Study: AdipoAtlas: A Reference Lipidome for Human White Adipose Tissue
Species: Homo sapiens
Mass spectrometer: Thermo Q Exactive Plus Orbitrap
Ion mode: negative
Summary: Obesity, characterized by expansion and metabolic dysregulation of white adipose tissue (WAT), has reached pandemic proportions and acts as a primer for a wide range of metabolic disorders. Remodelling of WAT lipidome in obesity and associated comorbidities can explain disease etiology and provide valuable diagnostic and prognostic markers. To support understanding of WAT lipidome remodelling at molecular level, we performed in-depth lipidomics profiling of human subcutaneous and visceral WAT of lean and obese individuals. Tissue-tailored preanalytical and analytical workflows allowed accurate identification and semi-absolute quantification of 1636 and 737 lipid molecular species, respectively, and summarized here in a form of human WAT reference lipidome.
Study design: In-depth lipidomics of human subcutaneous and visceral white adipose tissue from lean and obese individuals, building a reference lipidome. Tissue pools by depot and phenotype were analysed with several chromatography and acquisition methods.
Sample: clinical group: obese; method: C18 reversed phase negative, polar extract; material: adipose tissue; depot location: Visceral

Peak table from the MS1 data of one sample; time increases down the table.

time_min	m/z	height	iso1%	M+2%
13.32	746.459	1.3e5	55	-
13.32	714.496	4.2e4	-	-
13.33	824.476	3.3e5	46	12
13.33	750.422	6.2e4	46	51
13.33	740.463	4.0e4	54	-
13.33	742.391	3.8e4	-	-
13.35	705.491	4.8e5	37	9
13.35	802.478	2.6e5	62	17
13.35	818.458	4.1e4	45	-
13.35	748.455	4.0e4	55	-
13.42	216.937	5.7e4	-	-
13.48	310.931	8.8e5	-	-
13.52	436.877	1.6e5	-	-
13.52	236.759	5.0e4	-	-
13.61	146.966	1.5e5	-	-
13.61	172.958	6.1e4	-	-
13.62	134.866	4.6e5	-	-
13.62	129.976	3.4e5	-	-
13.62	144.895	4.1e4	-	-
13.62	537.900	3.9e4	-	-
13.63	310.931	9.4e5	-	-
13.63	566.834	5.1e4	-	-
13.66	216.937	7.2e4	-	-
13.69	265.951	7.2e4	-	-
13.69	234.761	1.3e5	-	-
13.69	444.891	7.6e4	-	-
13.69	354.909	4.2e4	-	-
13.72	604.872	7.3e4	-	-
13.74	298.887	6.4e4	-	-
13.75	379.931	3.8e4	-	-
13.75	230.766	1.6e5	-	-
13.75	394.892	1.1e5	-	-
13.75	366.875	3.8e4	-	-
13.76	401.925	7.1e4	-	-
13.76	363.942	6.1e4	-	-
13.76	531.883	3.9e4	-	-
13.78	734.830	4.1e4	-	-
13.79	167.837	4.6e4	-	-
13.82	119.947	1.1e5	-	-
13.82	249.964	9.6e4	-	-
13.82	370.887	8.8e4	-	-
13.82	621.437	4.7e4	-	-
13.85	380.863	4.6e4	-	-
13.87	646.857	6.7e4	-	-
13.87	327.921	4.8e4	-	-
13.88	378.918	1.1e6	-	-
13.88	514.893	5.7e5	-	-
13.88	197.963	8.7e4	-	-
13.88	420.900	4.5e4	-	-
13.88	104.954	1.7e5	-	-
13.88	504.865	1.6e5	-	-
13.88	468.897	1.1e5	-	-
13.89	332.922	9.9e4	-	-
13.89	243.947	7.4e4	-	-
13.90	288.936	1.2e5	-	-
13.91	310.931	8.8e5	-	-
13.91	232.764	1.9e5	-	-
13.92	374.906	2.4e5	-	-
13.92	430.928	1.3e5	-	-
13.92	438.874	6.6e4	-	-
13.93	368.890	2.4e5	-	-
13.93	296.890	9.2e4	-	-
13.93	356.888	4.1e4	-	-
13.93	230.900	3.8e4	-	-
13.94	134.865	1.2e6	-	-
13.94	446.906	7.0e5	-	-
13.94	362.941	4.4e5	-	-
13.94	300.902	1.6e5	-	-
13.94	578.869	1.2e5	-	-
13.94	376.904	9.1e4	-	-
13.94	352.912	8.8e4	-	-
13.94	640.839	7.3e4	-	-
13.94	310.931	9.1e5	-	-
13.94	452.923	7.0e5	-	-
13.94	508.876	2.1e5	-	-
13.94	572.852	1.2e5	-	-
13.94	333.938	1.1e5	-	-
13.94	142.896	9.5e4	-	-
13.94	379.922	9.2e4	-	-
13.95	238.932	3.9e5	-	-
13.95	243.953	4.8e4	-	-
13.95	498.848	4.6e4	-	-
13.99	102.957	4.6e5	-	-
13.99	240.929	1.3e5	-	-
14.00	364.878	5.2e4	-	-
14.01	515.897	5.8e4	-	-
14.02	400.909	9.1e4	-	-
14.02	228.903	5.6e4	-	-
14.04	170.944	9.6e4	-	-
14.05	292.987	4.4e4	-	-
14.06	312.876	6.3e4	-	-
14.06	506.861	5.8e4	-	-
14.06	302.899	5.6e4	-	-
14.06	326.904	4.6e4	-	-
14.07	442.894	2.2e5	-	-
14.07	451.292	1.1e5	23	-
14.07	424.912	9.0e4	-	-
14.08	356.924	6.4e4	-	-
14.08	469.913	5.5e4	-	-
14.10	458.869	4.1e4	-	-
14.12	396.891	6.1e4	-	-
14.13	134.865	1.3e6	-	-
14.14	246.936	4.3e4	-	-
14.15	372.901	1.4e5	-	-
14.16	536.884	1.0e5	-	-
14.17	463.896	4.4e4	-	-
14.18	364.938	7.4e4	-	-
14.18	170.833	5.0e4	-	-
14.18	500.853	4.9e4	-	-
14.18	769.503	4.8e4	49	-
14.18	169.833	4.6e4	-	-
14.19	462.880	7.7e4	-	-
14.19	453.926	6.7e4	-	-
14.21	384.935	8.7e5	-	-
14.21	580.866	4.6e4	-	-
14.22	512.878	6.3e4	-	-
14.23	306.919	4.4e5	-	-
14.23	308.916	1.5e5	-	-
14.24	526.855	4.6e4	-	-
14.26	432.865	4.7e4	-	-
14.27	284.925	5.8e4	-	-
14.27	656.825	4.9e4	-	-
14.27	121.944	4.0e4	-	-
14.27	662.842	3.9e4	-	-
14.28	576.864	1.9e5	-	-
14.28	510.881	1.8e5	-	-
14.28	323.909	4.2e4	-	-
14.29	574.849	4.2e4	-	-
14.30	568.841	3.8e4	-	-
14.31	560.886	6.7e4	-	-
14.32	718.856	1.3e5	-	-
14.32	390.892	1.3e5	-	-
14.35	520.850	7.4e4	-	-
14.35	634.891	5.0e4	-	-
14.35	776.814	4.3e4	-	-
14.36	520.910	4.4e5	-	-
14.36	582.881	3.9e5	13	-
14.36	650.868	2.3e5	-	-
14.36	598.855	8.9e4	-	-
14.36	786.843	8.1e4	22	-
14.36	724.873	7.7e4	-	-
14.36	712.839	7.4e4	28	-
14.36	780.826	7.1e4	-	-
14.36	792.860	4.3e4	-	-
14.38	530.867	9.2e4	-	-
14.38	526.867	7.4e4	-	-
14.39	708.826	4.8e4	-	-
14.39	526.469	7.4e4	-	-
14.39	526.426	5.8e4	-	-
14.39	666.842	5.2e4	-	-
14.39	526.465	4.5e4	-	-
14.40	134.866	7.8e5	-	-
14.40	529.457	1.0e5	-	-
14.40	566.903	7.6e4	-	-
14.41	480.441	1.9e5	-	-
14.41	552.444	1.6e5	-	-
14.41	317.951	1.0e5	-	-
14.41	628.874	4.6e4	-	-
14.42	521.914	5.4e4	-	-
14.44	322.904	2.1e5	-	-
14.44	458.879	1.1e5	-	-
14.44	481.445	7.3e4	-	-
14.44	553.447	6.3e4	-	-
14.44	570.474	4.0e4	-	-
14.45	543.438	7.8e5	33	6
14.45	640.425	1.5e5	43	-
14.45	594.435	1.2e5	37	-
14.45	596.411	5.8e4	-	-
14.45	551.448	5.2e4	-	-
14.45	625.365	5.0e4	42	-
14.45	672.859	4.3e4	-	-
14.45	176.901	4.1e4	-	-
14.46	656.885	1.5e5	-	-
14.46	644.851	1.2e5	-	-
14.46	588.898	3.0e5	-	-
14.46	498.916	9.5e4	25	-
14.46	385.939	7.1e4	-	-
14.46	588.837	6.9e4	-	-
14.46	594.854	5.4e4	-	-
14.46	854.830	4.7e4	-	-
14.47	714.844	4.4e4	-	-
14.50	239.060	4.1e4	-	-
14.52	108.935	2.0e5	-	-
14.55	542.435	5.3e4	-	-
14.56	160.976	1.2e5	-	-
14.58	552.463	1.9e5	40	-
14.58	1207.766	8.1e4	72	39
14.58	189.008	6.3e4	-	-
14.61	505.372	4.4e4	43	-
14.61	917.480	3.9e4	-	-
14.63	819.518	4.5e4	51	-
14.64	855.509	1.7e5	52	14
14.64	693.471	5.9e4	46	-
14.64	991.484	5.1e4	-	-
14.64	849.492	4.4e4	-	-
14.65	787.522	3.0e5	47	12
14.65	923.497	9.9e4	41	-
14.67	659.511	5.4e4	40	-
14.70	709.506	4.5e4	-	-
14.75	310.931	6.7e5	-	-
